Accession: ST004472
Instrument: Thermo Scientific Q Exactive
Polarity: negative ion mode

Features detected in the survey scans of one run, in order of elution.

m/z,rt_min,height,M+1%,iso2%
173.986,14.13,1.7e5,-,-
100.933,14.13,1.6e5,-,-
242.872,14.13,1.6e5,-,-
239.871,14.13,1.5e5,-,-
350.860,14.13,1.4e5,27,-
176.895,14.13,1.3e5,-,-
155.976,14.13,1.2e5,-,-
100.926,14.13,1.2e5,-,-
158.893,14.13,9.6e4,-,-
161.894,14.13,9.4e4,-,-
113.926,14.13,9.0e4,-,-
138.890,14.13,8.8e4,-,-
393.101,14.13,7.5e4,-,-
156.998,14.13,6.2e4,-,-
117.919,14.13,5.4e4,-,-
162.913,14.13,5.3e4,-,-
204.904,14.13,5.0e4,-,-
129.019,14.13,4.2e4,-,-
278.000,14.15,3.8e5,-,-
132.923,14.15,3.0e5,-,-
162.893,14.15,2.8e5,-,-
196.904,14.15,2.6e5,14,13
274.879,14.15,2.4e5,-,-
248.071,14.15,1.9e5,-,-
203.960,14.15,1.7e5,-,-
156.894,14.15,1.7e5,-,-
416.144,14.15,1.7e5,-,-
159.893,14.15,1.7e5,-,-
234.958,14.15,1.6e5,-,-
284.919,14.15,1.5e5,-,-
320.047,14.15,1.1e5,-,-
164.895,14.15,1.0e5,-,-
290.893,14.15,9.0e4,-,-
313.931,14.15,7.7e4,-,-
141.960,14.15,7.4e4,-,-
356.977,14.15,6.9e4,-,-
97.931,14.15,6.5e4,-,-
279.996,14.15,5.6e4,-,-
150.889,14.15,4.9e4,-,-
356.171,14.15,4.3e4,-,-
154.947,14.17,1.5e5,-,-
245.075,14.17,7.9e4,-,-
231.059,14.17,7.4e4,-,-
292.016,14.17,7.4e4,-,-
359.124,14.17,6.1e4,-,-
221.053,14.17,5.1e4,-,-
146.966,14.20,3.1e5,-,-
196.994,14.20,1.5e5,-,-
158.993,14.20,1.0e5,-,-
99.009,14.20,7.1e4,-,-
99.971,14.20,4.1e4,-,-
161.045,14.22,3.3e5,-,-
215.032,14.22,2.1e5,-,-
189.013,14.22,1.8e5,-,-
286.177,14.22,1.7e5,19,-
159.023,14.22,8.6e4,-,-
203.028,14.22,7.3e4,-,-
118.010,14.22,6.9e4,-,-
125.024,14.22,6.9e4,-,-
217.029,14.22,6.5e4,-,-
276.874,14.22,5.0e4,-,-
290.118,14.24,2.8e5,-,-
304.134,14.24,2.3e5,-,-
116.889,14.24,7.0e4,-,-
104.002,14.24,6.6e4,-,-
200.892,14.24,5.0e4,-,-
407.089,14.27,1.4e5,-,-
198.897,14.27,1.3e5,-,-
247.033,14.27,1.3e5,-,-
134.047,14.27,1.0e5,-,-
280.043,14.27,6.7e4,-,-
458.191,14.29,2.6e5,-,-
472.207,14.29,1.9e5,-,-
261.049,14.29,1.6e5,-,-
275.065,14.29,6.9e4,-,-
457.188,14.29,4.4e4,-,-
121.014,14.29,3.9e4,-,-
127.040,14.32,4.3e4,-,-
352.145,14.34,1.5e5,-,-
412.166,14.34,1.5e5,-,-
229.093,14.34,1.4e5,-,-
335.138,14.34,6.4e4,-,-
336.817,14.34,5.5e4,-,-
142.944,14.34,4.9e4,-,-
239.968,14.34,4.8e4,-,-
451.126,14.36,2.6e5,-,-
511.146,14.36,2.5e5,-,-
174.934,14.36,1.7e5,-,-
510.143,14.36,4.4e4,-,-
450.122,14.36,4.3e4,-,-
139.994,14.36,4.0e4,-,-
216.028,14.39,3.7e5,-,-
77.015,14.39,1.6e5,-,-
159.938,14.39,1.2e5,-,-
159.965,14.39,9.3e4,-,-
609.123,14.39,9.3e4,-,-
134.943,14.39,8.8e4,-,-
434.794,14.39,5.8e4,-,-
174.017,14.39,5.1e4,-,-
494.815,14.39,4.9e4,-,-
494.834,14.39,4.6e4,-,-
253.983,14.39,4.1e4,-,-
236.861,14.41,4.0e5,-,-
256.947,14.41,3.0e5,-,-
132.946,14.41,2.5e5,-,-
350.869,14.41,2.4e5,-,-
334.838,14.41,2.2e5,-,-
394.859,14.41,2.1e5,-,-
506.887,14.41,1.3e5,-,-
432.815,14.41,1.1e5,-,-
588.833,14.41,9.0e4,-,-
172.001,14.41,7.9e4,-,-
548.898,14.41,6.6e4,-,-
97.977,14.41,5.7e4,-,-
95.985,14.41,5.5e4,-,-
396.838,14.41,5.3e4,-,-
230.913,14.41,5.3e4,-,-
396.857,14.41,5.3e4,-,-
139.975,14.41,5.2e4,-,-
160.001,14.41,4.7e4,-,-
686.811,14.41,4.6e4,-,-
171.957,14.41,4.3e4,-,-
298.899,14.41,4.3e4,-,-
214.905,14.41,4.0e4,-,-
292.827,14.41,4.0e4,-,-
137.035,14.41,3.8e4,-,-
450.921,14.43,3.8e5,10,25
490.856,14.43,2.4e5,11,35
296.882,14.43,2.2e5,-,-
452.901,14.43,2.0e5,-,-
354.924,14.43,1.7e5,-,-
374.949,14.43,1.3e5,-,-
492.835,14.43,1.2e5,-,-
160.968,14.43,1.0e5,-,-
388.911,14.43,7.8e4,-,-
336.971,14.43,7.8e4,-,-
448.846,14.43,7.5e4,-,-
299.002,14.43,6.3e4,-,-
590.812,14.43,5.9e4,-,-
454.898,14.43,5.7e4,-,-
314.980,14.43,5.5e4,-,-
298.880,14.43,5.3e4,-,-
258.945,14.43,5.0e4,-,-
648.854,14.43,4.8e4,-,-
376.906,14.43,4.8e4,-,-
590.830,14.43,4.8e4,-,-
356.903,14.43,4.5e4,-,-
508.885,14.43,4.5e4,-,-
330.869,14.43,4.4e4,-,-
299.989,14.43,4.2e4,-,-
552.874,14.43,4.2e4,-,-
454.880,14.43,4.1e4,-,-
337.945,14.43,4.0e4,-,-
356.922,14.43,3.9e4,-,-
192.957,14.46,2.9e5,-,-
92.034,14.46,2.2e5,-,-
550.877,14.46,1.2e5,-,-
290.934,14.46,1.1e5,-,-
336.836,14.46,9.5e4,-,-
238.859,14.46,9.4e4,-,-
143.970,14.46,8.8e4,-,-
120.012,14.46,7.7e4,-,-
328.890,14.46,6.3e4,-,-
157.018,14.46,6.0e4,-,-
157.050,14.46,6.0e4,-,-
157.013,14.48,1.0e5,-,-
216.994,14.48,7.5e4,-,-
203.991,14.48,7.0e4,-,-
128.045,14.48,6.8e4,-,-
77.015,14.50,1.4e5,-,-
240.020,14.50,1.1e5,-,-
196.926,14.50,5.9e4,-,-
278.968,14.50,4.7e4,-,-
241.012,14.53,1.4e5,-,-
159.053,14.53,8.8e4,-,-
158.057,14.53,5.2e4,-,-
219.002,14.57,1.2e5,-,-
121.014,14.57,4.5e4,-,-
160.949,14.60,2.9e5,-,-
204.986,14.65,1.9e5,-,-
116.959,14.65,1.5e5,-,-
96.969,14.65,7.8e4,-,-
117.955,14.67,5.3e4,-,-
77.015,14.69,1.4e5,-,-
162.939,14.74,2.2e5,-,-
95.980,14.74,1.0e5,-,-
161.944,14.74,6.9e4,-,-
156.928,14.77,2.3e5,-,-
96.977,14.77,6.3e4,-,-
318.864,14.77,5.9e4,-,-
76.970,14.79,1.7e5,-,-
220.887,14.79,1.1e5,-,-
278.929,14.79,1.1e5,-,-
236.918,14.79,9.0e4,-,-
334.895,14.79,4.2e4,-,-
136.891,14.81,2.1e5,-,-
189.013,14.81,1.6e5,-,-
135.894,14.81,7.8e4,-,-
203.028,14.81,7.3e4,-,-
302.890,14.81,5.9e4,-,-
220.944,14.84,1.7e5,-,-
286.916,14.84,8.9e4,-,-
188.905,14.84,7.0e4,-,-
336.971,14.84,4.1e4,-,-
178.934,14.84,3.8e4,-,-
196.983,14.86,1.9e5,-,-
100.985,14.86,1.4e5,-,-
144.975,14.86,1.1e5,-,-
302.947,14.86,9.1e4,-,-
368.919,14.86,5.9e4,-,-
262.955,14.89,4.1e5,-,-
96.976,14.89,3.4e5,-,-
99.926,14.89,2.8e5,-,-
114.934,14.89,2.2e5,-,-
313.171,14.89,2.0e5,-,-
159.939,14.89,1.4e5,-,-
132.923,14.89,1.2e5,-,-
195.905,14.89,1.2e5,-,-
237.952,14.89,8.0e4,-,-
162.960,14.89,7.3e4,-,-
310.934,14.89,5.5e4,-,-
272.883,14.89,5.3e4,-,-
192.911,14.89,3.9e4,-,-
278.986,14.91,4.0e5,-,-
344.958,14.91,2.9e5,-,-
232.979,14.91,2.8e5,-,-
352.945,14.91,2.7e5,-,-
270.942,14.91,1.9e5,-,-
232.924,14.91,1.5e5,-,-
173.957,14.91,1.3e5,-,-
299.006,14.91,1.2e5,-,-
258.986,14.91,1.1e5,-,-
99.037,14.91,1.1e5,-,-
140.991,14.91,9.5e4,-,-
466.953,14.91,9.4e4,-,-
384.950,14.91,9.1e4,-,-
161.035,14.91,8.7e4,-,-
137.024,14.91,7.7e4,-,-
197.993,14.91,6.9e4,-,-
361.992,14.91,6.8e4,-,-
130.060,14.91,6.7e4,-,-
257.015,14.91,6.3e4,-,-
392.938,14.91,6.0e4,-,-
270.003,14.91,5.7e4,-,-
135.945,14.91,5.6e4,-,-
300.991,14.91,4.9e4,-,-
174.954,14.91,4.3e4,-,-
450.922,14.91,4.2e4,-,-
224.165,14.93,4.1e5,15,-
156.001,14.93,1.5e5,-,-
235.181,14.93,1.2e5,-,-
98.975,14.93,1.0e5,-,-
283.028,14.93,9.0e4,-,-
136.991,14.93,7.3e4,-,-
140.997,14.95,3.9e5,-,-
508.963,14.95,2.5e5,-,-
426.961,14.95,2.5e5,-,-
434.948,14.95,2.2e5,-,-
265.074,14.95,1.6e5,-,-
227.004,14.95,1.4e5,-,-
245.097,14.95,1.4e5,-,-
168.066,14.95,1.2e5,-,-
140.977,14.95,8.9e4,-,-
212.090,14.95,8.2e4,-,-
169.087,14.95,6.3e4,-,-
140.944,14.95,5.9e4,-,-
141.063,14.95,5.9e4,-,-
622.915,14.95,4.5e4,-,-
166.983,14.98,3.7e5,-,-
442.992,14.98,3.1e5,-,-
197.048,14.98,2.6e5,-,-
343.001,14.98,2.4e5,-,-
590.966,14.98,2.4e5,-,-
352.212,14.98,2.1e5,-,-
137.027,14.98,1.8e5,-,-
395.174,14.98,1.6e5,-,-
524.995,14.98,1.5e5,-,-
638.946,14.98,1.5e5,-,-
215.015,14.98,1.4e5,-,-
117.001,14.98,1.2e5,-,-
598.954,15.00,3.6e5,13,-
672.969,15.00,2.8e5,-,-
516.950,15.00,2.5e5,-,-
754.973,15.00,1.9e5,-,-
82.003,15.00,1.5e5,-,-
375.178,15.00,1.4e5,-,-
494.969,15.00,1.3e5,-,-
483.964,15.00,1.1e5,-,-
268.041,15.00,1.0e5,-,-
918.977,15.00,9.9e4,-,-
350.044,15.00,9.8e4,-,-
364.060,15.00,6.1e4,-,-
868.923,15.00,4.7e4,-,-
658.975,15.02,4.2e5,-,-
545.971,15.02,4.2e5,-,-
576.972,15.02,2.2e5,-,-
802.952,15.02,2.0e5,-,-
720.949,15.02,1.5e5,-,-
836.976,15.02,1.5e5,-,-
463.969,15.02,1.4e5,-,-
131.044,15.02,6.8e4,-,-
705.984,15.02,6.5e4,-,-
606.997,15.02,4.6e4,-,-
432.047,15.02,4.4e4,-,-
340.989,15.02,4.4e4,-,-
118.969,15.03,3.4e5,-,-
504.970,15.03,2.6e5,-,-
554.489,15.03,2.1e5,52,-
595.491,15.03,1.3e5,-,-
267.090,15.03,1.2e5,-,-
389.005,15.03,6.0e4,-,-
248.997,15.03,5.5e4,-,-
201.020,15.04,2.9e5,-,-
688.972,15.04,2.0e5,-,-
374.013,15.04,1.6e5,-,-
224.999,15.04,1.3e5,-,-
623.981,15.04,1.1e5,-,-
224.130,15.04,1.1e5,-,-
143.075,15.04,1.0e5,-,-
381.009,15.04,6.0e4,-,-
282.975,15.04,4.6e4,-,-
606.969,15.05,2.1e5,-,-
904.983,15.05,1.9e5,-,-
181.086,15.05,1.4e5,-,-
198.074,15.05,1.2e5,-,-
582.979,15.05,6.2e4,-,-
732.013,15.05,4.7e4,-,-
721.958,15.06,2.8e5,-,-
546.473,15.06,1.7e5,-,-
331.000,15.06,1.5e5,-,-
180.931,15.06,1.5e5,-,-
770.975,15.06,1.1e5,-,-
425.004,15.06,1.1e5,-,-
681.960,15.06,6.3e4,-,-
512.986,15.07,3.8e5,-,-
141.033,15.07,3.7e5,-,-
141.048,15.07,2.7e5,-,-
140.988,15.07,1.9e5,-,-
140.838,15.07,1.5e5,-,-
524.966,15.07,1.5e5,-,-
639.955,15.07,1.4e5,-,-
203.032,15.07,1.3e5,-,-
575.983,15.07,1.2e5,-,-
927.968,15.08,1.6e5,-,-
565.968,15.08,1.5e5,-,-
507.007,15.08,7.4e4,-,-
223.057,15.08,6.6e4,-,-
140.992,15.09,4.0e5,-,-
141.040,15.09,3.3e5,-,-
822.981,15.09,2.6e5,21,-
676.992,15.09,2.4e5,-,-
82.003,15.09,1.6e5,-,-
141.124,15.09,1.4e5,-,-
262.877,15.09,1.3e5,-,-
97.026,15.09,1.3e5,-,-
426.737,15.09,5.4e4,-,-
635.991,15.10,3.2e5,-,-
183.013,15.10,1.9e5,-,-
845.965,15.10,1.7e5,-,-
717.017,15.10,1.7e5,-,-
884.955,15.10,1.6e5,-,-
534.993,15.10,1.5e5,-,-
804.462,15.10,1.2e5,-,-
471.984,15.10,1.2e5,-,-
647.971,15.11,2.9e5,-,-
731.011,15.11,2.8e5,-,-
412.991,15.11,1.5e5,-,-
140.981,15.11,1.5e5,-,-
136.991,15.11,1.4e5,-,-
141.053,15.11,1.1e5,-,-
141.037,15.12,4.0e5,-,-
616.997,15.12,3.1e5,-,-
740.978,15.12,2.8e5,-,-
304.945,15.12,5.3e4,-,-
662.008,15.13,1.3e5,-,-
129.092,15.13,5.2e4,-,-
803.961,15.14,2.6e5,-,-
636.492,15.14,2.0e5,-,-
140.837,15.14,1.4e5,-,-
513.488,15.14,1.4e5,-,-
967.966,15.15,1.7e5,-,-
751.982,15.15,1.6e5,-,-
628.977,15.15,1.5e5,-,-
955.986,15.16,4.2e5,-,-
511.025,15.16,2.2e5,-,-
729.975,15.16,1.5e5,-,-
721.960,15.16,2.8e5,-,-
563.514,15.16,1.2e5,-,-
389.005,15.16,7.4e4,-,-
99.038,15.16,5.9e4,-,-
628.476,15.17,2.3e5,-,-
140.008,15.17,1.6e5,-,-
140.910,15.17,1.6e5,-,-
307.002,15.17,5.6e4,-,-
751.481,15.18,3.2e5,-,-
444.984,15.18,2.0e5,-,-
956.989,15.18,6.9e4,-,-
140.970,15.18,6.6e4,-,-
364.978,15.18,6.4e4,-,-
860.994,15.19,3.4e5,-,-
